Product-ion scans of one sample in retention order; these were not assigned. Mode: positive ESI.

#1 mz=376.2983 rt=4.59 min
strong (>30%): 376.2966
medium (5-30%): 256.9630 341.3052 359.3142
weak (<5%): 95.0883 97.0770 121.1054 135.1200 267.2728 274.9352 285.2703 285.2870 315.9733 316.0005 316.1841 357.9265 359.2455 359.2864

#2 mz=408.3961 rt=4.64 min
strong (>30%): 149.0235 391.2845
medium (5-30%): 167.0340 279.1591
weak (<5%): 71.0873 113.1325 261.1510

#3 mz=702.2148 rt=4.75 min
strong (>30%): 355.0689 371.1006 429.0874 445.1183 702.2124
medium (5-30%): 223.0630 266.9983 281.0505 297.0819 341.0182 667.1752
weak (<5%): 207.0309 315.0912 463.1309 503.1098 519.1379 651.1484 685.1900

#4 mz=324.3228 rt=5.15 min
strong (>30%): 149.0223 205.0851 279.1594 324.3261
weak (<5%): 279.0924

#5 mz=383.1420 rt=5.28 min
strong (>30%): 301.1411

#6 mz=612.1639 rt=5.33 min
strong (>30%): 281.0521 297.0827 355.0713 612.1646
medium (5-30%): 207.0328 223.0640 266.9990 299.0618 371.1028 373.0800 595.1391

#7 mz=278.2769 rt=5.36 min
strong (>30%): 149.0234 158.0114 205.0871
medium (5-30%): 98.9758 218.0704 261.2454
weak (<5%): 121.0307 243.1193

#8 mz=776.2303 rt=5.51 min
strong (>30%): 355.0709 371.1022 776.2338
medium (5-30%): 281.0514 297.0838 341.0170 429.0894 445.1215 503.1043 741.1944
weak (<5%): 207.0322 223.0637 266.9994 389.1121 415.0396 519.1407

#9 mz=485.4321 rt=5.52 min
strong (>30%): 485.4311
medium (5-30%): 59.0620
weak (<5%): 256.2626 407.2505

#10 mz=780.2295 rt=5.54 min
strong (>30%): 780.2274
medium (5-30%): 356.0675 357.0676 373.0970 431.0841 447.1175 745.1901
weak (<5%): 344.0134 355.0668 358.0656 359.0667 371.0999 372.1036 374.0949 375.0893 432.0877 448.1205 505.0998

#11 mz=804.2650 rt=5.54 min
strong (>30%): 804.2574
medium (5-30%): 413.2606 414.2659
weak (<5%): 355.0535 414.3133

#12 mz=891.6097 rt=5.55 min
strong (>30%): 614.5202
medium (5-30%): 613.5179 874.5497
weak (<5%): 327.2880

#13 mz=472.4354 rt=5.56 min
strong (>30%): 413.2630 414.2613 437.4122 455.4107
medium (5-30%): 139.0691 302.1551 414.2395

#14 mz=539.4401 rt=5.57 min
strong (>30%): 59.0626 261.1063 481.2551
medium (5-30%): 88.1138 261.1180

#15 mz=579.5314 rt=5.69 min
strong (>30%): 301.1406 579.5334

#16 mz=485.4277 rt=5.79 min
strong (>30%): 485.4329
medium (5-30%): 59.0640
weak (<5%): 324.2278 383.1253 425.2216

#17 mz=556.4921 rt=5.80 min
strong (>30%): 88.1130 556.4957
medium (5-30%): 133.0893 177.1180 371.2196 371.2376
weak (<5%): 413.2906 539.4047

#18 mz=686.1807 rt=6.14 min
strong (>30%): 355.0700 371.1017 686.1828
medium (5-30%): 223.0632 281.0509 297.0833 391.2843 429.0884
weak (<5%): 149.0232 207.0325 266.9985 279.1582 341.0193 373.0817 447.0999 669.1577

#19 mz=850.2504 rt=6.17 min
strong (>30%): 355.0698 850.2496
medium (5-30%): 281.0511 341.0178 371.1011 429.0881 445.1184 815.2129
weak (<5%): 221.0830 223.0631 266.9987 297.0822 415.0382 503.1079 519.1373 577.1249 593.1582

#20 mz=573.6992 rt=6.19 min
strong (>30%): 573.6949
medium (5-30%): 279.1529 378.2720
weak (<5%): 125.1085 149.0202

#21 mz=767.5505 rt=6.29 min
strong (>30%): 580.5366 581.5411 582.5407 767.5493
medium (5-30%): 579.5349

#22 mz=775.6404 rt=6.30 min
strong (>30%): 717.5911
medium (5-30%): 184.0731 775.6436

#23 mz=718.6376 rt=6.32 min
strong (>30%): 184.0736 185.0763
medium (5-30%): 125.0006 700.5836 716.3031

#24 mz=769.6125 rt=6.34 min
strong (>30%): 580.5374
medium (5-30%): 579.5345 752.5513

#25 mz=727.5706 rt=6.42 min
strong (>30%): 727.5799
medium (5-30%): 449.3636
weak (<5%): 59.0632 119.0254 301.1445 335.1205 336.1245 337.1121 337.2148 413.2624 415.2773 449.4131 509.3625 692.5762 725.2634

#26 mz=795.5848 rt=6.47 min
strong (>30%): 579.5344
medium (5-30%): 778.5587 795.5861

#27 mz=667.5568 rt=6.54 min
strong (>30%): 59.0638
medium (5-30%): 88.1134

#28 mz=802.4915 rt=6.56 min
strong (>30%): 715.4588 802.4933
medium (5-30%): 445.2059 532.2155 532.2372

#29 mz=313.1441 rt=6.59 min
strong (>30%): 91.0560 149.0233 313.1446
medium (5-30%): 205.0860
weak (<5%): 121.0296 239.0688 296.2028

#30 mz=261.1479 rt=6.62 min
strong (>30%): 98.9770 140.0001 141.0007 141.0395 158.9996 160.0364 201.0599
medium (5-30%): 99.9786 140.9622 159.0369 159.9995

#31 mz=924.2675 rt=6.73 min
strong (>30%): 924.2712
medium (5-30%): 341.0182 355.0700 371.1023 429.0897 445.1202 889.2328
weak (<5%): 221.0841 223.0635 266.9977 281.0517 297.0842 415.0393 503.1075 519.1418 577.1256 651.1452

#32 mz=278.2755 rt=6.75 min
strong (>30%): 149.0233 158.0129 205.0878
medium (5-30%): 98.9757 243.1260
weak (<5%): 218.0701

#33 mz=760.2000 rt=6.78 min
strong (>30%): 355.0694 371.1005 760.1992
medium (5-30%): 281.0512 429.0887
weak (<5%): 207.0293 223.0630 266.9993 297.0838 341.0173 373.0849 445.1021 445.1254 447.1009

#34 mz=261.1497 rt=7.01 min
strong (>30%): 98.9770 99.9784 140.0038 141.0069 158.9982 159.0298 160.0376
medium (5-30%): 59.0638 88.1183 160.0003 176.0278 200.0176 201.0189 201.0555 220.0572 226.1928 242.9781 244.1158

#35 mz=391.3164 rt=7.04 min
strong (>30%): 149.0230
medium (5-30%): 167.0335 279.1584
weak (<5%): 261.1487

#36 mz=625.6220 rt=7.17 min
strong (>30%): 534.5241 552.5333 625.6241
medium (5-30%): 74.0979 264.2641 516.5274
weak (<5%): 252.2645 561.4766

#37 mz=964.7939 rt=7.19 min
strong (>30%): 574.5153 964.7910
medium (5-30%): 413.2629

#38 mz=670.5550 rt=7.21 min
strong (>30%): 119.0278 535.5273 670.5627
medium (5-30%): 118.1191 425.3273 453.3422 495.4301 517.5268 523.4726 574.5326 610.4677
weak (<5%): 265.2800 534.5177

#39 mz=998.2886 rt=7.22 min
strong (>30%): 998.2886
medium (5-30%): 355.0696 371.1010 429.0887 445.1198 503.1060 963.2493
weak (<5%): 221.0825 223.0632 266.9996 281.0498 297.0832 341.0183 415.0376 519.1384 593.1590 995.1066

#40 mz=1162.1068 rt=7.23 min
strong (>30%): 610.5880
medium (5-30%): 574.5156 575.5276 610.4651 610.4968 1126.0040 1162.0938
weak (<5%): 59.0648

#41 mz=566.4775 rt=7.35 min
strong (>30%): 195.0997 465.3954 549.4539 566.4765
medium (5-30%): 437.4067 447.3831
weak (<5%): 57.0707 167.1064 177.0862 530.5435 548.5255 549.4153

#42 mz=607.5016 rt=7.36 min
strong (>30%): 607.4974
medium (5-30%): 59.0616 301.1431

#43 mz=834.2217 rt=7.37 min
strong (>30%): 834.2190
medium (5-30%): 355.0704 371.1013 429.0899 445.1231
weak (<5%): 223.0691 266.9984 281.0513 297.0813 299.0595 341.0124 341.0234 447.0986 503.1090 774.4651

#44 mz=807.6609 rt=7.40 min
strong (>30%): 579.5346 720.5547 807.6569
medium (5-30%): 762.6107
weak (<5%): 184.0699 580.5244

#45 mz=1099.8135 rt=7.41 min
strong (>30%): 1099.7970
medium (5-30%): 579.5287 580.5495 720.5579 721.5506 742.5571 762.6002
weak (<5%): 184.0758 580.5283 720.5255 763.5803 763.6193 784.6100 785.5942

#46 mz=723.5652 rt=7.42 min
strong (>30%): 582.5428 723.5621
medium (5-30%): 580.5361 581.5388

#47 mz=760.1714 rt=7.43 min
strong (>30%): 343.0306 579.5598

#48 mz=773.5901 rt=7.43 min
strong (>30%): 762.5997
medium (5-30%): 184.0726 601.5195 725.5074 763.6033 773.5908

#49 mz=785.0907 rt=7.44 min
strong (>30%): 601.5174 725.5104 726.5126 785.0852
medium (5-30%): 146.9819 579.5353 580.5405 602.5209
weak (<5%): 455.2555

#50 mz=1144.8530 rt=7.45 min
strong (>30%): 762.5946 784.5825 785.5875 1144.8644
medium (5-30%): 763.5900 763.6176
weak (<5%): 184.0777 725.5291 785.5415 800.5668

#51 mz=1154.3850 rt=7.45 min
strong (>30%): 762.6006 784.5846 1154.3848
medium (5-30%): 725.5013
weak (<5%): 184.0767 763.6051 784.5402 785.5636 785.5907

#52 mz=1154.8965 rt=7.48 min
strong (>30%): 762.6021 763.6054 784.5873 785.5861 1154.8906
medium (5-30%): 184.0738 725.5089
weak (<5%): 764.6112

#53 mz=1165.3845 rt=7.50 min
strong (>30%): 784.5844 1165.3815
medium (5-30%): 725.5099

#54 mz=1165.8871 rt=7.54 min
strong (>30%): 784.5769 785.5873 1165.8746
medium (5-30%): 725.5124

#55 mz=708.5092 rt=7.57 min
strong (>30%): 663.4533 708.5112
medium (5-30%): 495.2664 551.3272 607.3911
weak (<5%): 439.2044

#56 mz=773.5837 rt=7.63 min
strong (>30%): 111.0915 762.5997
medium (5-30%): 184.0744 685.4314 685.4496 725.5065
weak (<5%): 686.4467

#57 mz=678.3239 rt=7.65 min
strong (>30%): 580.5426
medium (5-30%): 580.5739 663.4561
weak (<5%): 618.1728 661.4467

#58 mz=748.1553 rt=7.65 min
strong (>30%): 86.0692

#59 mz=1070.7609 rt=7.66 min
strong (>30%): 663.4531
medium (5-30%): 680.4812 1070.7631
weak (<5%): 607.4025

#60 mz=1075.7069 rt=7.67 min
strong (>30%): 685.4352 1075.7106
medium (5-30%): 413.2673

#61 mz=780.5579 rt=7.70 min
strong (>30%): 780.5630
medium (5-30%): 118.1232 744.4587
weak (<5%): 86.0934 116.1452 117.1028 118.0434 607.3588 744.4224 744.4792 745.6158

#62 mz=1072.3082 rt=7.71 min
strong (>30%): 1072.3059
medium (5-30%): 355.0669 371.1004 429.0924 445.1245 664.4575 1037.2715
weak (<5%): 267.0008 281.0535 297.0802 341.0173 503.0985 503.1158 519.1285 663.4465 681.4910 784.5695 785.6155

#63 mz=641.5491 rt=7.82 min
strong (>30%): 59.0587 59.0622 59.0656

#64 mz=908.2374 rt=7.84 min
strong (>30%): 908.2359
medium (5-30%): 355.0707 371.1001 429.0908 445.1193
weak (<5%): 207.0349 223.0656 266.9995 281.0525 297.0848 341.0205 447.1102 503.1116 521.1095

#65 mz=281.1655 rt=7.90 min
strong (>30%): 149.0227 150.0259 151.0277 281.1643
medium (5-30%): 206.0882 207.0918
weak (<5%): 121.0282 205.0855

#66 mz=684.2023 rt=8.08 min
strong (>30%): 684.2034
medium (5-30%): 341.0162 355.0704 429.0880
weak (<5%): 147.0648 207.0315 221.0832 266.9994 281.0513 295.1033 400.9840 489.0558

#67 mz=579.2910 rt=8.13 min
strong (>30%): 301.1411
medium (5-30%): 579.2931

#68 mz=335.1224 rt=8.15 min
strong (>30%): 335.1274
medium (5-30%): 149.0193

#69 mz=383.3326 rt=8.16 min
strong (>30%): 301.1396 383.3280
weak (<5%): 81.0718

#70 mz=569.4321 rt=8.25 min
strong (>30%): 569.3724 569.4409
medium (5-30%): 569.1323 569.3033 569.3306 569.4086
weak (<5%): 569.0622 569.2490 569.4898 569.5546

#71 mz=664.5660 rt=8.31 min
strong (>30%): 496.2693 552.3317 608.3942
medium (5-30%): 439.2009 440.2059 495.2658 551.3255 607.3879 629.5364 647.5485 664.5696
weak (<5%): 383.1392 384.1457

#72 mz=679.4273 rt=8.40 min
strong (>30%): 511.2428 567.3038 623.3667 679.4320
medium (5-30%): 455.1810 581.5387
weak (<5%): 399.1194 663.4543

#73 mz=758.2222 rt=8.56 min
strong (>30%): 758.2223
medium (5-30%): 281.0509 341.0178 429.0882 503.1047
weak (<5%): 147.0645 207.0315 221.0836 267.0006 295.1020 326.9665 355.0701 415.0352 741.1868

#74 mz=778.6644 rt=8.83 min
strong (>30%): 743.6212 778.6570
medium (5-30%): 221.0469 473.3301 579.5355 725.6073 761.6288
weak (<5%): 237.0432 461.2928 491.3373 731.5823

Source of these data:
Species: Mus musculus
Study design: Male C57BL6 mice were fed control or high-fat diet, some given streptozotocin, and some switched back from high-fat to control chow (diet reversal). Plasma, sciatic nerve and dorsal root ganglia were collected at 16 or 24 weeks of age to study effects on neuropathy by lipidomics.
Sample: run type: standard; strain: C57BL/6; material: lipid standards
Project: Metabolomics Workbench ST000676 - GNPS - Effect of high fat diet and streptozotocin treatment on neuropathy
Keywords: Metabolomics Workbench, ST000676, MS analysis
